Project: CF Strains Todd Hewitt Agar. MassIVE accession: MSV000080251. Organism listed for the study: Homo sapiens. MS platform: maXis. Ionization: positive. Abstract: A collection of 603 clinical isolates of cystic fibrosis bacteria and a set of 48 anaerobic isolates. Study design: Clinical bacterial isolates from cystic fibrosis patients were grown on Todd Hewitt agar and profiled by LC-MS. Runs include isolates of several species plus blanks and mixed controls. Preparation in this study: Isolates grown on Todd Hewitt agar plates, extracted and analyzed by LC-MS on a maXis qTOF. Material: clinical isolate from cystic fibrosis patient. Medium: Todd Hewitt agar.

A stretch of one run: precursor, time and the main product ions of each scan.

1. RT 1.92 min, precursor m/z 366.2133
93.047 13
95.087 18
108.966 16
110.073 100
111.076 22
113.067 16
115.052 13
146.099 14
147.064 27
156.074 14
159.078 13
166.069 15
167.090 13
178.137 36
196.114 18
205.112 14
223.146 14
234.176 18
237.113 13
238.969 12
251.120 14
341.182 16

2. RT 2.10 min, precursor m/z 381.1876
110.066 22
111.064 22
127.022 19
131.004 18
145.017 19
156.076 31
166.084 19
167.080 20
172.099 22
173.126 20
183.114 34
203.054 100
207.122 26
218.180 21
233.054 23
233.128 19
250.113 20
251.149 21
268.139 23
274.133 20
311.660 19
379.145 20

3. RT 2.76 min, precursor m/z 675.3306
114.894 5
147.078 14
217.120 7
226.114 7
243.111 6
244.130 15
258.187 6
274.138 7
304.135 8
313.154 6
354.222 6
379.713 6
434.194 6
528.281 6
546.288 11
547.315 6
636.092 6
640.300 6
658.304 10
659.311 6
659.782 6
675.330 100

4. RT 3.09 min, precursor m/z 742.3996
86.104 20
161.091 14
171.115 20
175.107 31
183.116 16
215.139 61
217.121 47
227.100 19
243.170 14
244.134 21
245.109 19
288.194 100
300.116 15
314.172 15
319.119 14
325.189 21
378.174 17
461.276 17
515.295 18
569.283 23
578.342 18
739.388 15

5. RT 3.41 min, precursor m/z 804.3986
198.130 11
215.140 13
226.119 27
229.154 27
231.118 12
244.129 11
245.125 9
332.159 8
342.240 9
355.163 12
360.196 8
375.203 8
428.213 20
438.241 10
472.242 100
473.240 28
474.252 10
642.355 16
684.350 10
750.357 8
768.376 8
787.388 8

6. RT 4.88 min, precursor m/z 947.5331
230.119 12
245.115 37
284.172 13
342.181 13
344.184 31
412.109 13
440.246 24
456.234 14
472.296 13
473.276 100
474.280 35
475.276 21
501.119 13
564.246 12
565.848 13
572.355 15
607.354 15
672.367 13
867.734 13
910.999 16
916.106 14
943.999 26

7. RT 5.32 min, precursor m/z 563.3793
153.101 12
167.026 12
240.138 13
296.991 8
317.970 9
333.943 10
334.906 8
354.170 8
357.030 14
358.895 10
359.038 8
359.932 12
364.946 8
368.014 8
394.928 9
402.039 10
411.170 11
430.998 9
455.259 11
509.346 8
546.260 8
563.378 100

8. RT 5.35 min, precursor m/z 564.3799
127.024 19
129.105 26
136.084 19
143.144 19
157.109 22
207.147 22
211.166 23
229.116 22
242.943 18
250.179 18
303.079 20
341.145 24
362.887 20
365.151 26
387.242 19
392.951 25
413.260 19
435.956 21
470.186 21
476.175 19
485.148 23
564.378 100

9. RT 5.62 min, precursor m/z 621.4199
89.064 9
162.053 9
183.113 8
205.118 10
226.150 8
228.975 8
285.807 8
295.147 8
309.169 11
346.956 10
413.282 8
419.177 9
446.197 13
462.014 10
462.480 9
463.734 10
465.250 8
468.003 11
469.190 8
484.553 9
514.049 8
621.422 100

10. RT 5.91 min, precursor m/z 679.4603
99.989 8
288.207 9
298.023 8
331.965 9
367.006 7
370.075 8
376.998 8
386.190 7
431.885 8
440.066 10
451.076 10
453.190 8
486.975 9
488.749 8
489.435 8
511.069 8
547.003 8
586.874 10
615.262 9
650.414 9
677.386 10
679.459 100

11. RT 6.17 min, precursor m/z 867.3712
437.193 4
453.167 100
454.170 21
455.171 16
456.163 5

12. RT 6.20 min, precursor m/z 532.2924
119.006 12
119.088 16
120.086 12
135.081 10
136.091 11
149.011 11
206.972 10
221.043 10
253.115 9
265.966 10
282.997 10
308.952 10
313.086 15
316.210 11
380.946 11
412.945 10
420.081 10
437.194 81
438.198 100
439.198 15
439.245 10
440.191 10

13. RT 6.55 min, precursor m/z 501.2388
83.961 10
138.128 12
189.838 8
265.902 8
284.968 7
312.036 8
317.140 25
318.146 14
319.052 9
327.167 8
335.156 100
336.154 20
346.998 7
353.163 51
353.232 9
397.901 7
402.079 8
402.211 7
409.192 51
410.189 14
411.188 16
413.031 8

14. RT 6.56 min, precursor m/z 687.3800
126.061 14
203.173 10
224.247 12
267.005 11
326.165 10
334.674 10
335.155 22
339.181 10
348.655 10
353.163 20
354.164 10
355.237 11
409.191 100
410.195 35
411.193 16
413.268 12
417.069 10
476.220 13
508.213 11
557.150 13
588.984 10
640.362 12

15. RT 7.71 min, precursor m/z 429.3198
84.082 11
85.087 10
129.105 12
130.083 9
131.003 7
157.084 8
162.048 8
172.943 9
176.066 9
210.053 8
227.054 7
259.061 11
301.144 14
311.007 11
315.119 7
339.226 10
340.023 10
355.192 9
357.199 11
360.947 8
410.344 7
429.320 100

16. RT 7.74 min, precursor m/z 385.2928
82.950 16
95.087 12
109.105 7
135.001 9
140.033 12
142.966 8
150.895 9
162.061 7
175.043 10
215.148 9
221.037 10
225.164 10
245.002 11
295.188 7
304.666 7
323.731 7
324.328 27
324.383 11
325.320 21
328.750 11
373.372 13
385.292 100

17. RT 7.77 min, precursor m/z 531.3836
145.945 10
198.235 12
239.061 20
242.946 15
246.151 9
251.063 9
280.085 12
281.157 10
283.174 10
294.843 11
307.186 12
325.134 11
346.944 13
361.071 14
378.857 13
386.944 9
411.129 11
442.839 8
493.300 10
497.281 9
509.260 11
531.386 100

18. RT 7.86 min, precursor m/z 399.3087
100.031 12
152.116 10
157.087 9
163.151 14
169.088 13
171.076 10
194.001 13
196.098 8
229.174 5
247.142 7
274.153 15
278.979 8
295.165 14
296.293 13
297.170 10
321.154 12
343.120 12
364.305 11
379.315 8
381.110 11
382.337 12
399.306 100

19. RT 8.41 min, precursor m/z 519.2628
147.045 12
160.075 9
222.141 8
240.912 7
245.127 7
251.057 10
270.164 11
299.253 9
307.116 10
320.004 9
330.176 8
353.270 7
363.168 8
364.174 11
381.385 11
421.456 10
470.315 9
471.277 8
515.655 9
517.304 9
517.363 11
519.263 100

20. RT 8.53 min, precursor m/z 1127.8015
133.120 6
277.149 8
328.750 7
392.045 5
465.131 5
465.353 100
465.429 7
466.358 50
467.354 13
468.445 7
470.031 6
471.247 6
522.849 6
537.261 5
577.523 6
657.665 6
662.226 6
664.473 6
680.417 6
685.441 6
835.473 7
927.073 5

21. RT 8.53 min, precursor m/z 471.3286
102.093 16
135.003 11
143.899 13
153.074 12
165.088 24
168.137 11
175.040 11
181.123 23
207.067 11
218.938 14
227.812 16
251.049 23
307.109 35
311.293 63
312.293 24
326.232 13
363.171 20
368.350 100
369.358 29
468.445 21
469.445 17
471.330 80

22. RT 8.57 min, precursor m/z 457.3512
121.080 12
157.099 8
160.917 7
161.149 9
177.050 12
215.064 6
228.912 6
242.851 7
250.985 9
268.224 9
274.880 8
277.222 8
288.201 9
292.884 7
319.055 7
339.063 7
343.212 6
355.233 6
399.242 8
413.200 8
455.318 6
457.350 100

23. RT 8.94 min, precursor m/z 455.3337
121.099 6
129.067 7
177.066 7
199.096 6
211.062 6
221.022 10
227.263 5
233.157 9
235.869 5
263.278 7
267.134 9
283.265 6
301.113 6
301.206 11
304.135 8
320.182 6
327.987 6
332.368 10
416.009 6
452.256 7
453.254 6
455.335 100

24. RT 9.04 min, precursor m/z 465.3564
77.037 7
107.966 5
117.849 5
121.082 6
123.041 5
163.001 5
181.126 5
188.116 5
191.106 5
208.136 5
217.197 5
237.113 5
249.083 5
250.143 8
251.149 5
266.203 5
299.061 5
303.328 5
306.204 5
353.228 10
463.307 5
465.357 100

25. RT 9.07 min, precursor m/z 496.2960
115.090 10
123.116 15
131.092 13
140.071 11
141.078 13
157.107 14
161.018 15
171.076 10
201.087 15
211.074 10
259.195 10
264.121 12
309.960 15
331.329 12
334.001 11
336.921 13
366.296 12
381.154 11
435.359 11
494.463 12
494.534 12
496.297 100

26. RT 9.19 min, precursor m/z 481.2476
87.051 14
117.091 17
145.065 13
157.064 10
159.086 11
171.099 10
175.035 13
188.007 7
191.176 16
203.136 15
227.225 14
235.052 11
275.085 24
340.977 7
381.327 11
383.325 11
425.190 14
437.269 8
450.280 12
463.247 10
478.134 12
481.248 100

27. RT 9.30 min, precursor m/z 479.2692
107.084 7
159.119 6
161.028 8
174.056 13
184.887 8
185.887 11
200.135 8
218.083 12
236.927 6
244.856 7
286.147 7
286.261 8
309.156 8
317.846 8
326.973 6
365.190 6
374.822 8
403.220 5
433.143 7
438.222 6
476.983 5
479.269 100

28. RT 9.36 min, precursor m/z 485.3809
95.085 13
107.084 11
134.019 15
154.079 14
184.888 13
242.838 10
244.847 13
261.145 10
262.128 10
263.137 11
271.133 14
284.937 10
291.315 13
327.271 11
354.694 11
363.111 10
374.195 11
387.164 10
439.329 10
483.391 9
483.500 14
485.383 100

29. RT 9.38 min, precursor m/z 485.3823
162.048 11
176.074 20
176.094 13
182.993 11
184.887 12
195.172 10
199.155 10
226.123 8
231.061 8
242.869 11
273.179 10
282.817 9
286.847 8
290.247 13
304.163 11
440.422 8
457.305 10
460.384 8
483.351 10
483.391 8
483.469 8
485.383 100

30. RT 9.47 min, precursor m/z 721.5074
80.952 10
117.095 11
128.954 10
149.188 9
175.135 11
177.087 9
194.029 11
495.266 25
551.323 22
552.317 16
577.526 10
578.519 18
579.543 12
607.398 21
607.537 10
608.394 10
632.803 10
663.456 20
685.436 100
686.952 9
718.438 17
719.453 13

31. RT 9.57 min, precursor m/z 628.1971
120.056 18
150.083 18
169.973 23
203.156 18
219.103 18
223.068 16
248.127 24
266.141 33
267.018 18
299.074 23
300.851 17
355.071 100
356.068 48
357.071 25
371.107 42
372.104 37
374.076 18
374.120 17
429.093 17
442.229 20
503.241 18
625.388 33

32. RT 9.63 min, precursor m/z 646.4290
91.058 5
115.075 5
118.063 5
148.110 5
207.141 8
216.139 6
223.097 8
234.149 22
251.116 5
262.145 7
263.151 5
280.158 11
316.224 5
471.428 7
474.288 11
475.285 5
534.311 14
536.361 6
586.411 11
587.408 7
591.904 6
646.428 100

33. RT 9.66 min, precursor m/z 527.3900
118.002 9
129.939 9
145.901 15
184.888 19
190.901 9
211.093 10
240.094 14
240.270 12
243.119 18
275.195 13
287.185 11
311.290 9
323.190 11
347.132 11
441.075 11
472.381 9
479.367 12
481.375 10
508.066 12
511.360 9
525.459 9
527.388 100

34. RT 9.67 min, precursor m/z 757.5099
157.096 22
157.203 20
175.137 31
179.047 18
185.945 23
186.121 30
215.139 32
217.105 20
227.946 18
233.174 28
321.195 16
331.225 18
363.113 16
392.760 18
418.297 20
422.737 19
447.284 17
465.219 17
545.422 17
669.147 18
755.487 18
757.512 100

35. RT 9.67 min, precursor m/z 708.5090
260.164 6
439.203 10
439.260 7
440.186 7
495.264 67
495.329 9
496.271 17
497.275 10
547.364 6
551.328 82
552.331 49
553.335 10
607.389 100
608.249 6
608.392 37
609.395 25
663.453 60
664.459 31
664.558 8
665.455 9
666.457 9
706.462 8

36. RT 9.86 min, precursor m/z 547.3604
95.087 8
133.088 7
145.075 8
157.085 100
158.085 16
161.134 10
168.145 7
189.013 9
252.878 7
284.273 7
288.698 6
301.140 17
302.301 7
346.801 6
371.231 7
400.446 7
413.267 76
413.313 10
413.370 7
414.270 18
417.227 8
545.373 7

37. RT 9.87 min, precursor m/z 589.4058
129.121 8
140.080 6
140.962 7
161.204 6
166.794 8
189.014 7
190.136 8
197.112 11
199.104 6
199.130 100
200.135 15
201.144 7
258.143 8
301.136 6
325.002 6
374.302 7
413.267 17
413.357 8
414.270 12
426.762 7
447.378 8
497.309 8

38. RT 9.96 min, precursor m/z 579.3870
158.971 16
162.907 12
189.052 15
197.115 17
218.077 17
267.037 14
282.276 15
285.878 15
320.886 13
391.746 12
410.178 13
418.246 14
445.316 15
467.268 13
468.267 15
524.346 15
551.574 13
575.885 15
577.374 36
577.432 12
577.613 14
579.383 100

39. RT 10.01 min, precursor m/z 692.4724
180.076 14
187.136 14
190.903 25
190.926 14
200.124 15
214.144 16
238.145 16
256.148 15
427.198 14
498.370 15
551.538 17
610.473 29
611.457 18
632.452 71
633.148 15
633.457 18
633.564 17
689.518 58
689.605 22
690.467 14
690.525 26
692.471 100

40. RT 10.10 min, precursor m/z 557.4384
90.979 7
157.081 8
172.039 9
216.916 7
229.119 8
244.843 9
276.130 7
277.288 7
298.160 6
323.952 6
333.972 7
342.233 7
443.236 6
444.280 6
457.284 9
487.345 7
504.489 7
505.405 7
513.369 6
536.362 8
555.390 9
557.441 100

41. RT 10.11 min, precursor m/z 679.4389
143.925 10
209.077 11
233.178 10
237.076 16
239.093 43
251.100 10
251.134 12
269.175 9
285.807 9
326.275 8
423.298 10
446.226 9
490.703 9
505.268 10
507.315 11
535.468 12
567.307 8
577.472 13
578.454 8
619.421 10
677.410 27
679.437 100

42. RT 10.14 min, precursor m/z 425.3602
101.061 3
135.123 4
161.141 3
177.818 2
181.174 2
191.113 4
276.768 3
282.964 3
293.166 3
305.207 2
331.159 5
340.921 2
359.984 4
360.992 4
369.223 3
373.337 2
415.466 3
423.339 4
425.360 100

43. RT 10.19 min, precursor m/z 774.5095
157.126 8
209.079 9
219.128 9
224.103 9
228.806 9
233.180 10
271.826 9
295.116 14
334.162 18
350.163 8
352.166 13
390.247 8
475.419 8
656.690 8
660.266 8
712.473 10
714.486 21
715.491 12
771.510 17
772.019 11
772.491 24
774.513 100

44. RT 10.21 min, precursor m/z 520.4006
149.024 16
149.100 14
163.121 11
184.896 19
190.902 11
191.109 15
208.132 14
209.117 17
214.129 12
232.127 15
233.134 13
234.163 12
236.128 10
250.142 100
251.148 18
278.137 24
296.153 26
296.193 12
362.272 14
408.272 29
481.954 10
520.394 32

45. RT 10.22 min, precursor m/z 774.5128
119.089 8
140.146 11
195.094 9
236.166 8
245.155 10
271.198 10
332.184 9
334.167 14
335.172 9
352.175 13
354.173 9
366.806 10
564.767 9
607.483 8
714.500 19
716.497 11
766.623 8
771.017 13
771.558 11
772.490 32
772.568 9
774.516 100

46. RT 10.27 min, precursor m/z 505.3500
95.101 19
107.968 20
144.866 18
169.046 18
176.069 19
184.890 27
193.194 17
242.173 21
253.881 18
267.316 17
281.105 20
295.182 23
327.256 18
338.130 17
393.232 17
399.230 19
447.370 19
457.273 20
465.319 17
467.336 18
503.280 100
505.347 33

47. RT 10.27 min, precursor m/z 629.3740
158.968 16
177.061 15
246.807 14
265.253 12
283.205 13
328.224 13
333.206 14
389.118 13
398.333 11
432.242 17
433.248 13
441.507 12
501.245 12
509.400 12
558.262 16
577.456 15
583.452 13
599.403 11
627.307 12
627.440 17
627.637 15
629.379 100

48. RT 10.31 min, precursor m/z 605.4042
109.099 17
125.131 18
151.083 19
154.988 17
159.960 22
175.035 20
208.078 19
225.075 48
288.222 18
323.334 18
325.199 17
413.236 17
418.315 18
419.650 17
491.321 19
492.427 17
493.273 29
519.300 19
567.018 17
602.440 92
603.438 100
605.401 85

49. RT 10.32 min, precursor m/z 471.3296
91.900 14
107.088 12
160.118 11
162.170 13
163.060 15
184.887 11
185.892 14
198.857 12
252.992 10
267.128 9
288.231 18
289.976 13
300.231 10
337.133 14
362.233 12
368.994 10
435.940 11
455.411 12
468.670 10
469.390 19
469.452 14
471.327 100

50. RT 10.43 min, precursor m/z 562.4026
90.978 16
176.942 16
184.888 20
242.841 17
281.297 31
282.280 50
307.118 23
309.323 15
310.309 71
327.335 27
363.170 100
371.335 16
380.291 21
419.237 36
420.237 16
457.268 16
500.359 18
517.295 17
559.394 22
559.515 62
560.396 25
560.523 36

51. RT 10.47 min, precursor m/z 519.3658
46.007 14
90.976 20
96.918 14
107.976 14
142.870 13
143.956 12
165.061 14
175.148 13
184.891 25
192.903 15
243.846 12
251.049 19
307.114 17
308.827 14
309.138 12
364.182 15
374.302 14
407.239 29
517.299 29
517.340 32
517.439 16
519.363 100

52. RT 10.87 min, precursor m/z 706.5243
176.065 14
177.013 15
203.127 18
210.050 14
210.082 16
216.919 14
252.881 14
316.133 15
370.153 14
389.225 17
389.268 15
409.226 15
435.198 15
464.270 17
588.892 15
594.405 100
602.964 14
641.016 14
663.465 22
696.950 15
703.514 22
706.524 100

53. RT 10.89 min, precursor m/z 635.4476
82.944 5
176.065 4
210.049 4
216.919 5
226.951 4
229.017 5
334.975 7
380.399 5
465.244 4
475.287 4
503.266 4
521.302 7
523.324 13
524.329 7
593.423 5
594.383 4
621.570 4
632.501 4
633.337 5
633.434 41
633.547 5
635.448 100

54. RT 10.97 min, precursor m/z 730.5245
105.069 14
115.079 15
150.915 17
158.132 17
172.047 14
177.119 15
195.019 17
196.008 14
209.002 17
226.948 14
311.866 14
506.265 25
527.888 14
569.392 15
661.520 16
675.399 15
727.481 20
727.979 17
728.466 29
728.503 26
728.526 18
730.529 100

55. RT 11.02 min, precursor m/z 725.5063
117.103 16
216.920 18
228.091 14
308.147 13
313.191 16
319.122 12
332.958 12
340.253 12
448.332 11
530.356 15
543.961 13
597.356 11
605.390 11
616.385 11
623.383 18
624.405 11
666.562 13
679.437 16
680.456 12
685.437 100
686.437 20
687.433 12

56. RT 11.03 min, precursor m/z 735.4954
87.049 15
149.003 12
163.001 13
193.083 20
237.052 15
239.091 50
249.098 14
255.130 14
257.104 24
259.108 12
299.108 13
325.948 13
391.202 13
399.237 15
411.262 14
480.230 13
575.498 14
675.486 15
731.556 17
732.520 15
733.491 32
735.494 100

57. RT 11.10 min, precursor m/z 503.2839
77.881 13
95.091 13
128.952 13
133.100 17
146.999 14
158.968 12
162.050 22
176.065 14
190.032 13
216.922 12
230.047 12
252.878 13
266.861 13
271.044 12
299.143 13
401.855 13
457.279 41
458.237 15
465.358 12
501.262 13
501.343 18
503.288 100

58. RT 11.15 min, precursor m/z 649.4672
109.921 6
149.067 7
187.974 5
190.128 6
193.053 8
195.067 7
203.136 5
211.064 5
213.078 7
229.071 9
286.150 6
293.065 7
326.948 5
431.317 5
475.302 5
477.316 7
535.321 7
537.340 23
538.351 10
589.454 12
647.448 43
649.467 100

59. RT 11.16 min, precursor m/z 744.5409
122.095 9
131.046 10
170.084 11
178.997 10
207.099 11
216.924 19
219.000 11
222.978 9
226.949 26
308.168 12
371.233 10
468.164 10
518.283 10
589.529 10
632.204 11
632.416 12
646.393 11
684.525 10
687.552 11
699.399 10
742.535 30
744.542 100

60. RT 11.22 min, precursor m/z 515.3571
120.093 15
176.064 22
190.924 15
208.896 12
214.944 13
242.845 14
289.070 14
297.848 13
299.240 12
312.041 11
324.042 12
337.173 18
349.119 12
351.996 13
398.999 12
427.269 14
449.125 17
469.311 12
474.368 15
508.893 12
512.519 11
515.353 100

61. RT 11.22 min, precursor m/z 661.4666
87.040 14
120.002 14
148.035 15
185.887 15
186.913 12
190.015 13
191.996 14
201.166 14
222.245 13
234.900 13
282.272 12
301.217 13
320.857 16
330.360 13
336.177 16
395.327 15
405.250 12
406.331 14
467.217 14
479.152 16
607.394 12
661.465 100

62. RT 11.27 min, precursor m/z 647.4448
141.053 7
149.065 12
162.048 7
175.035 10
184.895 6
193.048 6
211.062 8
213.074 21
343.899 6
363.179 11
423.196 8
431.297 7
447.915 8
475.306 10
535.324 17
536.336 9
537.347 11
587.432 21
588.419 6
589.439 17
645.485 9
647.446 100

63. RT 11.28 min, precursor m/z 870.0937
87.047 100
175.133 35
187.124 24
200.121 53
203.128 38
206.138 26
223.140 33
230.151 34
258.165 51
261.171 38
287.182 24
316.700 24
358.416 24
378.261 30
420.875 32
433.956 24
474.275 26
532.904 30
636.561 25
801.524 27
826.576 27
867.611 24
